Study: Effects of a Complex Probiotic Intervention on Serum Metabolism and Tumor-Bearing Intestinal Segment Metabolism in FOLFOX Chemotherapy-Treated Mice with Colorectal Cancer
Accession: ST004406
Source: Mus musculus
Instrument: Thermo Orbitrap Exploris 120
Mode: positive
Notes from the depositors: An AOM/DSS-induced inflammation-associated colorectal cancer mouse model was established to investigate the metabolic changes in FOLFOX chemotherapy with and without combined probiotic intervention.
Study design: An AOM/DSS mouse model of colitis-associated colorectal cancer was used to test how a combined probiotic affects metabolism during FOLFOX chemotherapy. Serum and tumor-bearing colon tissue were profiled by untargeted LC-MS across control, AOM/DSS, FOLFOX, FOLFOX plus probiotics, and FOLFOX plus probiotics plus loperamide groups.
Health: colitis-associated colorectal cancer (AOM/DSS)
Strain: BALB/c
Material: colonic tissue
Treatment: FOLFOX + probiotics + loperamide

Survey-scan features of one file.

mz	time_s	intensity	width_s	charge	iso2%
783.067	28	2.8e5	10	-	-
1005.819	28	2.5e5	3	1	-
218.092	28	2.2e5	8	-	-
83.068	28	2.0e5	8	-	-
402.269	28	1.9e5	3	-	-
84.621	29	2.6e6	7	-	-
300.201	29	1.8e6	4	1	-
81.507	29	1.3e6	3	-	-
261.131	29	1.2e6	3	-	-
130.086	29	9.7e5	4	-	-
437.302	29	5.8e5	6	-	-
592.390	29	4.6e5	3	-	-
300.191	29	4.6e5	5	-	-
328.320	29	4.6e5	5	-	-
104.992	29	3.6e5	11	-	-
131.118	29	3.5e5	4	-	-
770.059	29	3.2e5	6	-	-
784.075	29	2.9e5	5	1	-
762.503	29	2.4e5	3	-	-
796.523	30	1.9e6	9	-	-
283.175	30	1.2e6	4	-	-
84.062	30	7.9e5	6	-	-
411.286	30	6.0e5	5	-	-
771.068	30	3.8e5	5	-	-
286.139	30	3.2e5	4	-	-
739.509	30	2.6e5	7	-	-
83.838	30	1.6e5	6	-	-
290.268	30	1.8e6	3	1	-
740.521	30	1.7e6	9	1	-
742.535	30	1.3e6	7	1	-
235.107	30	1.0e6	3	-	-
235.128	30	7.7e5	3	-	-
218.211	30	7.5e5	5	-	-
81.619	30	7.2e5	3	-	-
304.150	30	4.4e5	4	-	-
752.519	30	3.7e5	7	-	-
490.321	30	3.2e5	3	-	-
129.066	30	2.7e5	6	-	-
674.511	30	2.5e5	7	-	-
584.472	30	2.5e5	16	-	-
82.953	30	2.1e5	7	-	-
82.729	30	1.6e5	3	-	-
108.055	31	2.6e6	9	-	-
227.175	31	2.2e6	4	1	-
104.107	31	1.5e6	7	-	-
344.228	31	1.4e6	3	1	-
274.176	31	1.2e6	4	1	-
246.152	31	8.1e5	3	-	-
81.171	31	7.9e5	7	-	-
231.058	31	6.1e5	7	-	-
690.542	31	5.3e5	6	1	-
380.279	31	4.5e5	3	-	-
729.525	31	4.2e5	7	-	-
349.208	31	3.8e5	4	-	-
214.155	31	3.8e5	3	-	-
81.731	31	3.3e5	6	-	-
327.201	31	3.1e5	3	-	-
636.415	31	3.0e5	4	-	-
90.091	31	2.9e5	16	-	-
352.248	31	2.5e5	5	-	-
335.221	31	2.4e5	6	-	-
280.165	31	2.1e5	3	-	-
113.071	31	1.8e5	4	-	-
185.165	31	1.6e5	3	-	-
718.537	32	2.4e6	6	1	-
720.551	32	1.7e6	5	1	12
716.521	32	1.3e6	5	1	-
692.557	32	9.2e5	5	1	-
298.273	32	7.7e5	5	-	-
171.055	32	6.9e5	7	-	-
581.238	32	4.9e5	5	1	-
229.154	32	3.6e5	4	-	-
317.211	32	3.4e5	3	-	-
280.263	32	3.2e5	5	-	-
320.269	32	3.1e5	4	-	-
680.442	32	2.5e5	5	-	-
534.347	32	2.5e5	4	-	-
370.258	32	2.3e5	5	-	-
714.506	32	2.1e5	5	-	-
88.050	32	1.9e5	13	-	-
86.060	32	2.6e6	4	-	-
388.254	32	2.0e6	4	1	-
146.060	32	7.3e5	7	-	-
296.135	32	5.6e5	3	-	-
337.085	32	4.7e5	5	-	-
296.233	32	3.8e5	5	-	-
130.159	32	3.4e5	17	-	-
246.144	32	3.4e5	4	-	-
578.373	32	3.2e5	3	-	-
460.269	32	3.0e5	5	-	-
395.108	32	2.9e5	8	-	-
137.046	32	2.2e5	5	-	-
250.956	32	1.8e5	3	-	-
201.123	33	1.3e6	4	-	-
426.321	33	5.3e5	3	-	-
110.071	33	5.2e5	7	-	-
78.505	33	3.0e5	4	-	-
70.029	33	2.9e5	7	-	-
698.555	33	2.4e5	3	-	-
175.050	33	2.3e5	3	-	-
99.055	33	2.1e5	5	-	-
715.550	33	2.1e5	5	-	-
81.045	33	2.1e5	5	-	-
90.055	34	1.9e6	3	-	-
432.280	34	1.8e6	4	1	-
175.144	34	6.7e5	4	-	-
398.289	34	6.3e5	3	-	-
140.002	34	5.8e5	11	-	-
231.133	34	4.3e5	6	-	-
692.521	34	3.8e5	3	-	-
183.061	34	3.3e5	5	-	-
690.506	34	3.1e5	3	-	-
115.050	34	3.0e5	3	-	-
199.999	34	2.1e5	15	-	-
116.143	34	1.7e5	8	-	-
476.306	34	1.5e6	3	-	-
165.051	34	1.2e6	11	-	-
840.587	34	1.1e6	2	-	-
310.248	34	5.7e5	5	-	-
678.506	34	5.6e5	3	-	-
260.160	34	4.5e5	6	-	-
102.055	34	4.0e5	3	-	-
87.055	34	3.1e5	4	-	-
89.843	35	2.7e6	2	-	-
882.598	35	2.4e6	3	-	-
884.614	35	2.1e6	3	1	-
814.572	35	2.0e6	3	1	-
890.659	35	1.6e6	3	-	-
892.676	35	1.3e6	3	-	-
850.670	35	1.3e6	3	-	-
88.066	35	1.2e6	3	-	-
520.332	35	1.1e6	3	-	-
90.957	35	8.5e5	2	-	-
804.589	35	7.1e5	3	-	-
88.177	35	5.6e5	3	-	-
85.175	35	2.7e6	3	-	-
88.290	35	2.6e6	3	-	-
764.558	35	2.5e6	3	1	-
780.588	35	1.9e6	5	1	-
92.510	35	1.8e6	3	-	-
92.845	35	1.6e6	3	-	-
90.290	35	1.4e6	2	-	-
92.958	35	1.4e6	3	-	-
88.401	35	1.3e6	3	-	-
85.287	35	1.2e6	3	-	-
221.113	35	1.2e6	3	-	-
872.554	35	1.0e6	2	1	-
92.621	35	8.8e5	3	-	-
762.542	35	7.9e5	3	-	-
93.069	35	7.1e5	3	-	-
93.182	35	6.0e5	3	-	-
92.286	35	5.4e5	3	-	-
154.086	35	5.2e5	4	-	-
83.506	35	4.7e5	3	-	-
202.652	35	2.8e5	3	-	-
89.731	36	2.2e6	3	-	-
828.550	36	1.8e6	4	1	-
846.538	36	1.7e6	3	1	-
738.542	36	1.6e6	4	1	-
820.581	36	1.5e6	5	1	-
822.596	36	1.4e6	5	1	-
844.524	36	1.4e6	3	1	-
85.399	36	1.2e6	4	-	-
842.661	36	1.0e6	4	1	-
83.394	36	9.9e5	4	-	-
746.512	36	9.8e5	3	1	-
83.170	36	8.5e5	4	-	-
85.511	36	6.0e5	4	-	-
89.395	36	4.1e5	3	-	-
83.282	36	3.9e5	4	-	-
88.510	36	3.8e5	3	-	-
173.092	36	3.6e5	3	-	-
83.618	36	3.3e5	4	-	-
754.573	37	1.8e6	6	1	-
80.503	37	9.9e5	5	-	-
87.624	37	6.8e5	3	-	-
90.402	37	6.1e5	3	-	-
564.358	37	4.5e5	3	-	-
802.535	37	4.0e5	4	-	-
80.615	37	3.8e5	4	-	-
808.078	37	3.8e5	3	-	-
370.258	37	3.3e5	11	-	-
85.847	37	2.5e5	3	-	-
195.644	37	2.4e5	5	-	-
181.097	37	2.3e5	4	-	-
790.535	37	2.8e6	6	1	-
824.554	37	2.7e6	5	1	-
822.537	37	2.1e6	5	1	-
740.558	37	1.9e6	5	1	-
794.565	37	1.9e6	3	-	-
800.613	37	1.7e6	5	1	25
722.511	37	1.1e6	6	1	-
86.729	37	9.9e5	4	-	-
90.291	37	9.9e5	5	-	-
788.519	37	6.4e5	3	1	-
736.528	37	2.8e5	5	-	-
85.735	37	2.3e5	5	-	-
787.482	37	2.1e5	3	-	-
778.535	38	2.0e6	6	1	-
82.733	38	9.4e5	6	-	-
